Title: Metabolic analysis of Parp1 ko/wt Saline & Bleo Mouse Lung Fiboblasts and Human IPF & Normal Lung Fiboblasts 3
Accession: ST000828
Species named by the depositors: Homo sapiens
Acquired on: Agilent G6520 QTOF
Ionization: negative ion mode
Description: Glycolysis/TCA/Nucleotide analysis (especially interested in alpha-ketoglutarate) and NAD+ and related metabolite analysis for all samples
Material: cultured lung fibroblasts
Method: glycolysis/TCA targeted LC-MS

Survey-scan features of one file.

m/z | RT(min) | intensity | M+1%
121.029 | 9.12 | 3.4e3 | -
217.002 | 9.12 | 3.3e3 | -
124.007 | 9.16 | 2.9e3 | -
263.052 | 9.17 | 1.7e3 | -
274.050 | 9.41 | 1.8e3 | -
253.217 | 9.42 | 1.3e3 | -
284.267 | 9.47 | 1.4e3 | -
305.021 | 9.56 | 1.3e3 | -
274.049 | 9.59 | 1.6e3 | -
152.002 | 9.62 | 1.3e3 | -
1040.038 | 9.70 | 6.9e4 | 28
728.998 | 9.70 | 1.7e3 | -
1176.235 | 9.70 | 1.3e3 | 38
194.904 | 9.90 | 1.2e3 | -
227.200 | 9.92 | 1.5e3 | -
248.043 | 9.94 | 2.3e3 | -
171.102 | 10.14 | 1.1e3 | -
116.970 | 10.15 | 1.2e3 | -
249.036 | 10.23 | 6.4e3 | 16
247.040 | 10.25 | 1.4e4 | -
284.267 | 10.38 | 1.4e3 | -
217.002 | 10.40 | 4.0e3 | 10
176.042 | 10.45 | 1.3e3 | -
939.998 | 10.50 | 4.1e3 | 21
1042.040 | 10.50 | 3.3e3 | 12
983.998 | 10.50 | 2.8e3 | -
1176.233 | 10.50 | 2.0e3 | 38
728.994 | 10.50 | 1.8e3 | -
978.976 | 10.50 | 1.3e3 | -
796.020 | 10.50 | 1.1e3 | -
116.972 | 10.53 | 1.3e3 | -
281.248 | 10.55 | 1.5e3 | -
996.010 | 10.57 | 1.7e5 | -
998.014 | 10.57 | 5.6e3 | 16
896.015 | 10.57 | 4.8e3 | -
827.984 | 10.57 | 3.9e3 | -
581.956 | 10.57 | 2.3e3 | -
807.989 | 10.57 | 2.2e3 | -
693.969 | 10.57 | 1.3e3 | -
253.216 | 10.57 | 1.2e3 | -
223.021 | 10.58 | 1.1e3 | -
121.031 | 10.60 | 1.2e3 | -
171.137 | 10.62 | 1.9e3 | -
305.018 | 10.68 | 1.1e3 | -
263.053 | 10.75 | 1.3e3 | -
274.051 | 10.78 | 1.7e3 | -
261.056 | 10.88 | 3.1e3 | -
274.051 | 10.91 | 1.9e3 | -
208.934 | 10.98 | 1.8e3 | -
983.996 | 11.05 | 1.4e3 | -
827.988 | 11.08 | 1.2e3 | -
176.045 | 11.10 | 1.3e3 | -
143.105 | 11.11 | 1.3e3 | -
780.026 | 11.20 | 1.4e3 | -
128.034 | 11.35 | 2.1e3 | -
345.088 | 11.38 | 1.3e3 | -
171.137 | 11.43 | 1.5e3 | -
984.003 | 11.49 | 1.4e3 | -
263.053 | 11.56 | 1.5e3 | -
176.044 | 11.56 | 1.2e3 | -
227.200 | 11.59 | 1.3e3 | -
217.002 | 11.64 | 4.3e3 | -
274.049 | 11.74 | 1.7e3 | -
241.217 | 11.74 | 1.6e3 | -
227.201 | 11.91 | 1.6e3 | -
193.053 | 11.93 | 1.4e3 | -
121.030 | 11.96 | 1.2e3 | -
305.022 | 12.02 | 1.2e3 | -
171.138 | 12.04 | 1.1e3 | -
197.807 | 12.04 | 1.1e3 | -
171.102 | 12.07 | 1.1e3 | -
141.016 | 12.09 | 1.5e4 | 7
305.019 | 12.09 | 1.1e3 | -
59.014 | 12.11 | 4.5e3 | -
984.008 | 12.11 | 1.7e3 | -
807.990 | 12.17 | 1.7e3 | -
116.973 | 12.17 | 1.4e3 | -
116.971 | 12.22 | 1.6e3 | -
959.982 | 12.39 | 1.9e3 | -
176.984 | 12.46 | 1.2e3 | -
959.974 | 12.51 | 1.1e3 | -
281.247 | 12.59 | 1.2e3 | -
232.923 | 12.75 | 1.2e3 | -
807.984 | 12.82 | 1.3e3 | -
959.987 | 13.23 | 2.3e3 | -
248.042 | 13.23 | 1.7e3 | -
232.923 | 13.28 | 1.3e3 | -
807.989 | 13.30 | 1.7e3 | -
171.136 | 13.32 | 1.3e3 | -
984.004 | 13.33 | 1.8e3 | -
116.971 | 13.35 | 1.1e3 | -
157.122 | 13.38 | 2.2e3 | -
263.051 | 13.42 | 1.2e3 | -
284.266 | 13.43 | 1.5e3 | -
171.102 | 13.53 | 1.4e3 | -
285.099 | 13.57 | 1.4e3 | -
197.806 | 13.63 | 1.2e3 | -
232.923 | 13.78 | 1.3e3 | -
171.136 | 13.81 | 1.1e3 | -
248.045 | 13.86 | 1.4e3 | -
248.043 | 13.88 | 2.1e3 | -
250.039 | 13.91 | 1.1e3 | -
232.922 | 13.98 | 1.3e3 | -
274.051 | 14.01 | 1.6e3 | -
605.994 | 14.05 | 1.5e3 | -
195.809 | 14.08 | 1.3e3 | -
285.097 | 14.11 | 1.2e3 | -
325.015 | 14.13 | 1.3e3 | -
171.135 | 14.15 | 1.2e3 | -
195.811 | 14.16 | 1.2e3 | -
194.907 | 14.16 | 1.2e3 | -
263.053 | 14.21 | 1.2e3 | -
174.954 | 14.26 | 1.2e3 | -
241.216 | 14.41 | 1.4e3 | -
487.283 | 14.41 | 1.1e3 | 44
345.088 | 14.48 | 1.1e3 | -
274.050 | 14.51 | 1.5e3 | -
983.997 | 14.53 | 1.2e3 | -
755.982 | 14.53 | 1.1e3 | -
174.954 | 14.63 | 2.0e3 | -
197.807 | 14.64 | 1.3e3 | -
234.920 | 14.69 | 1.2e3 | -
227.200 | 14.69 | 1.2e3 | -
258.919 | 14.89 | 1.2e3 | -
250.981 | 14.89 | 1.2e3 | -
241.214 | 14.94 | 1.4e3 | -
984.006 | 14.97 | 1.2e3 | -
288.906 | 15.02 | 1.4e3 | -
193.053 | 15.02 | 1.1e3 | -
241.217 | 15.06 | 1.2e3 | -
197.807 | 15.07 | 1.3e3 | -
284.266 | 15.14 | 1.2e3 | -
1031.014 | 15.17 | 1.5e3 | -
174.953 | 15.19 | 1.4e3 | -
983.992 | 15.27 | 1.4e3 | -
241.216 | 15.31 | 1.3e3 | -
288.908 | 15.42 | 1.5e3 | -
487.284 | 15.42 | 1.2e3 | -
234.923 | 15.42 | 1.1e3 | -
470.254 | 15.46 | 1.1e3 | -
261.058 | 15.57 | 1.4e3 | -
959.981 | 15.59 | 1.4e3 | -
959.975 | 15.80 | 1.2e3 | -
174.956 | 15.80 | 1.2e3 | -
487.283 | 15.84 | 1.4e3 | -
325.018 | 15.87 | 1.6e3 | -
984.009 | 16.04 | 1.3e3 | -
241.213 | 16.07 | 1.3e3 | -
234.923 | 16.09 | 1.1e3 | -
286.911 | 16.10 | 3.5e3 | -
285.097 | 16.15 | 1.3e3 | -
312.906 | 16.20 | 1.1e3 | -
330.916 | 16.22 | 1.3e3 | -
176.044 | 16.22 | 1.2e3 | -
241.217 | 16.28 | 1.3e3 | -
307.077 | 16.35 | 1.8e3 | -
173.957 | 16.38 | 1.3e3 | -
306.075 | 16.40 | 1.2e4 | 11
274.051 | 16.40 | 1.2e3 | -
256.235 | 16.42 | 1.8e3 | -
234.919 | 16.43 | 1.2e3 | -
288.908 | 16.45 | 2.0e3 | -
193.099 | 16.45 | 1.6e3 | -
288.912 | 16.53 | 1.9e3 | -
248.069 | 16.53 | 1.1e3 | -
258.920 | 16.57 | 2.1e3 | -
241.216 | 16.62 | 1.4e3 | -
249.035 | 16.68 | 2.8e3 | -
259.023 | 16.68 | 1.4e3 | -
325.015 | 16.68 | 1.3e3 | -
171.102 | 16.68 | 1.2e3 | -
250.979 | 16.73 | 1.2e3 | -
174.040 | 16.83 | 2.8e3 | -
157.122 | 16.83 | 2.0e3 | -
288.908 | 16.83 | 2.0e3 | -
959.982 | 16.85 | 2.4e3 | -
605.996 | 16.85 | 1.7e3 | -
256.237 | 16.85 | 1.6e3 | -
1042.043 | 16.85 | 1.5e3 | 23
1176.234 | 16.85 | 1.2e3 | 42
235.045 | 16.85 | 1.2e3 | -
187.095 | 16.88 | 1.1e3 | -
176.044 | 16.91 | 1.1e3 | -
133.013 | 16.98 | 2.0e3 | -
312.905 | 16.98 | 1.4e3 | -
1005.969 | 16.98 | 1.3e3 | -
984.000 | 17.00 | 1.3e3 | -
325.015 | 17.01 | 1.1e3 | -
285.099 | 17.11 | 1.5e3 | -
284.267 | 17.13 | 1.2e3 | -
259.021 | 17.20 | 1.5e4 | 8
356.989 | 17.20 | 1.3e3 | -
287.950 | 17.21 | 1.3e3 | -
288.947 | 17.26 | 4.9e3 | 18
174.949 | 17.26 | 1.2e3 | -
171.101 | 17.33 | 1.1e3 | -
1042.038 | 17.34 | 1.4e3 | -
359.123 | 17.36 | 1.3e3 | -
234.923 | 17.36 | 1.2e3 | -
234.920 | 17.46 | 1.2e3 | -
346.055 | 17.48 | 1.7e3 | -
330.917 | 17.48 | 1.3e3 | -
173.957 | 17.48 | 1.3e3 | -
121.029 | 17.51 | 1.9e3 | -
234.920 | 17.66 | 1.2e3 | -
259.022 | 17.68 | 1.4e3 | -
174.949 | 17.74 | 4.8e3 | -
241.217 | 17.78 | 1.1e3 | -
234.917 | 17.84 | 2.0e3 | -
857.971 | 17.91 | 1.2e3 | -
896.015 | 17.92 | 2.2e3 | -
827.986 | 17.92 | 1.7e3 | -
1176.235 | 17.92 | 1.5e3 | 34
241.216 | 17.92 | 1.4e3 | -
983.998 | 17.92 | 1.3e3 | -
581.954 | 17.92 | 1.2e3 | -
487.284 | 18.07 | 1.3e3 | 33
176.896 | 18.12 | 1.2e3 | -
209.933 | 18.14 | 1.2e3 | -
272.882 | 18.17 | 1.9e3 | -
196.904 | 18.17 | 1.2e3 | -
194.905 | 18.19 | 8.7e3 | -
135.894 | 18.19 | 1.8e3 | -
176.893 | 18.19 | 1.4e3 | -
134.894 | 18.21 | 1.4e4 | -
116.927 | 18.22 | 1.7e3 | -
136.891 | 18.24 | 4.6e3 | -
195.905 | 18.24 | 1.8e3 | -
611.142 | 18.27 | 1.4e3 | -
601.322 | 18.27 | 1.1e3 | -
827.988 | 18.32 | 1.3e3 | -
173.957 | 18.37 | 1.4e3 | -
174.953 | 18.41 | 2.1e3 | -
136.932 | 18.41 | 1.4e3 | -
234.921 | 18.46 | 1.2e3 | -
176.044 | 18.47 | 1.2e3 | -
330.916 | 18.49 | 1.5e3 | -
209.933 | 18.54 | 1.1e3 | -
807.989 | 18.55 | 1.8e3 | -
241.216 | 18.64 | 1.3e3 | -
288.909 | 18.65 | 2.0e3 | -
347.039 | 18.77 | 2.7e3 | -
343.071 | 18.79 | 6.2e3 | 22
857.974 | 18.87 | 1.2e3 | -
959.979 | 18.90 | 1.8e3 | -
256.238 | 18.90 | 1.4e3 | -
249.036 | 18.99 | 2.3e3 | -
827.985 | 19.00 | 1.1e3 | -
285.099 | 19.02 | 1.2e3 | -
249.037 | 19.07 | 2.7e3 | -
330.917 | 19.08 | 1.7e3 | -
174.952 | 19.10 | 2.1e3 | -
261.057 | 19.12 | 2.0e3 | -
136.932 | 19.13 | 1.6e3 | -
425.091 | 19.20 | 1.1e3 | 28
984.004 | 19.22 | 1.3e3 | -
293.995 | 19.23 | 2.1e3 | -
191.019 | 19.25 | 4.9e4 | 8
173.004 | 19.25 | 2.6e3 | -
372.969 | 19.25 | 2.5e3 | 24
294.992 | 19.27 | 7.8e3 | 16
197.040 | 19.27 | 2.7e3 | -
111.008 | 19.28 | 2.7e3 | -
411.076 | 19.28 | 2.5e3 | 23
174.953 | 19.32 | 2.2e3 | -
129.019 | 19.32 | 1.4e3 | -
487.283 | 19.35 | 1.4e3 | 46
173.956 | 19.38 | 1.6e3 | -
233.922 | 19.42 | 1.1e3 | -
487.282 | 19.47 | 1.6e3 | -
285.096 | 19.47 | 1.1e3 | -
288.912 | 19.48 | 1.4e3 | -
143.107 | 19.60 | 1.3e3 | -
312.904 | 19.62 | 1.3e3 | -
330.919 | 19.62 | 1.3e3 | -
209.934 | 19.65 | 1.2e3 | -
285.098 | 19.81 | 1.4e3 | -
1042.041 | 19.85 | 1.2e3 | -
193.051 | 19.90 | 1.2e3 | -
959.981 | 19.91 | 1.3e3 | -
233.923 | 19.95 | 1.1e3 | -
312.906 | 19.98 | 1.6e3 | 31
336.897 | 19.98 | 1.3e3 | -
136.891 | 20.16 | 2.0e3 | -
605.996 | 20.26 | 1.5e3 | -
312.905 | 20.28 | 1.4e3 | -
285.097 | 20.36 | 1.2e3 | -
984.004 | 20.36 | 1.2e3 | -
285.101 | 20.41 | 1.3e3 | -
209.933 | 20.44 | 1.2e3 | -
338.990 | 20.49 | 1.6e3 | -
487.284 | 20.56 | 1.4e3 | 38
256.237 | 20.58 | 1.3e3 | -
294.990 | 20.63 | 1.2e3 | -
234.923 | 20.64 | 1.2e3 | -
312.907 | 20.66 | 1.5e3 | -
233.922 | 20.66 | 1.2e3 | -
193.053 | 20.68 | 1.2e3 | -
258.920 | 20.71 | 2.6e3 | -
261.056 | 20.79 | 1.7e3 | -
208.934 | 20.92 | 9.8e3 | -
256.236 | 20.99 | 1.3e3 | -
959.978 | 21.01 | 1.2e3 | -
234.918 | 21.17 | 1.1e3 | -
119.136 | 21.36 | 1.1e3 | -
336.897 | 21.37 | 1.4e3 | -
233.924 | 21.39 | 1.3e3 | -
256.236 | 21.41 | 1.3e3 | -
209.934 | 21.44 | 1.2e3 | -
487.287 | 21.55 | 1.1e3 | -
487.283 | 21.65 | 1.2e3 | -
119.135 | 21.69 | 1.2e3 | -
285.098 | 21.72 | 1.4e3 | -
258.917 | 21.80 | 2.5e3 | -
193.053 | 21.84 | 1.1e3 | -
330.914 | 21.85 | 1.5e3 | -
306.075 | 21.89 | 1.1e3 | -
984.005 | 21.90 | 1.3e3 | -
983.991 | 22.07 | 1.1e3 | -
984.008 | 22.18 | 1.1e3 | -
292.890 | 22.30 | 1.3e3 | -
288.908 | 22.32 | 1.9e3 | -
330.916 | 22.32 | 1.8e3 | -
312.906 | 22.40 | 1.7e3 | -
248.972 | 22.43 | 1.2e3 | -
210.931 | 22.55 | 4.7e3 | -
261.056 | 22.63 | 2.0e3 | -
336.897 | 22.63 | 1.4e3 | -
983.999 | 22.66 | 1.1e3 | -
156.944 | 22.68 | 1.1e3 | -
330.917 | 22.75 | 1.5e3 | -
119.135 | 22.75 | 1.2e3 | -
959.981 | 22.86 | 1.4e3 | -
249.037 | 23.03 | 2.6e3 | -
256.235 | 23.08 | 1.1e3 | -
336.897 | 23.20 | 1.4e3 | -
233.923 | 23.21 | 1.3e3 | -
176.044 | 23.24 | 1.5e3 | -
157.122 | 23.24 | 1.4e3 | -
248.971 | 23.29 | 1.1e3 | -
209.933 | 23.36 | 1.4e3 | -
234.921 | 23.38 | 1.4e3 | -
908.051 | 23.39 | 2.0e3 | 22
292.890 | 23.48 | 1.4e3 | -
285.099 | 23.53 | 1.6e3 | -
174.954 | 23.59 | 2.9e3 | -
194.904 | 23.79 | 2.2e3 | -
156.945 | 23.79 | 1.3e3 | -
984.003 | 23.81 | 1.2e3 | 29
234.919 | 23.94 | 1.1e3 | -
292.889 | 23.97 | 1.6e3 | -
232.924 | 24.06 | 6.7e3 | -
292.891 | 24.07 | 1.4e3 | -
233.924 | 24.14 | 1.6e3 | -
209.934 | 24.14 | 1.3e3 | -
959.988 | 24.22 | 1.6e3 | -
256.236 | 24.37 | 1.1e3 | -
173.957 | 24.40 | 3.2e3 | -
807.986 | 24.47 | 1.3e3 | -
194.905 | 24.67 | 2.8e3 | -
881.023 | 24.70 | 3.1e3 | 21
1062.017 | 24.70 | 2.8e3 | -
857.973 | 24.72 | 1.2e3 | -
880.020 | 24.75 | 1.4e4 | -
959.991 | 24.75 | 2.6e3 | 25
807.989 | 24.75 | 1.6e3 | -
1042.043 | 24.75 | 1.5e3 | -
193.053 | 24.79 | 1.4e3 | -
234.921 | 24.80 | 1.5e3 | -
780.026 | 24.85 | 1.6e3 | -
248.972 | 24.94 | 1.3e3 | -
156.944 | 24.94 | 1.1e3 | -
261.056 | 24.95 | 2.1e3 | -
234.923 | 24.98 | 1.3e3 | -
292.890 | 25.00 | 1.6e3 | -
959.980 | 25.02 | 1.7e3 | -
176.043 | 25.02 | 1.4e3 | -
256.236 | 25.18 | 1.2e3 | -
959.986 | 25.20 | 1.5e3 | -
285.095 | 25.28 | 1.4e3 | -
1042.041 | 25.38 | 1.1e3 | -
209.933 | 25.40 | 1.2e3 | -
285.099 | 25.42 | 1.6e3 | -
209.935 | 25.53 | 1.2e3 | -
336.895 | 25.57 | 1.1e3 | -
312.905 | 25.60 | 1.2e3 | -
959.985 | 25.65 | 1.3e3 | -
119.135 | 25.68 | 1.1e3 | -
605.996 | 25.71 | 1.6e3 | -
310.900 | 25.73 | 1.2e3 | -
984.003 | 25.80 | 1.1e3 | -
336.899 | 25.85 | 1.3e3 | -
194.907 | 25.86 | 2.0e3 | -
261.056 | 25.88 | 2.1e3 | -
191.019 | 25.90 | 2.9e3 | -
234.921 | 25.98 | 1.6e3 | -
286.911 | 26.01 | 3.5e3 | -
193.054 | 26.11 | 1.3e3 | -
605.992 | 26.18 | 1.4e3 | -
285.096 | 26.19 | 1.4e3 | -
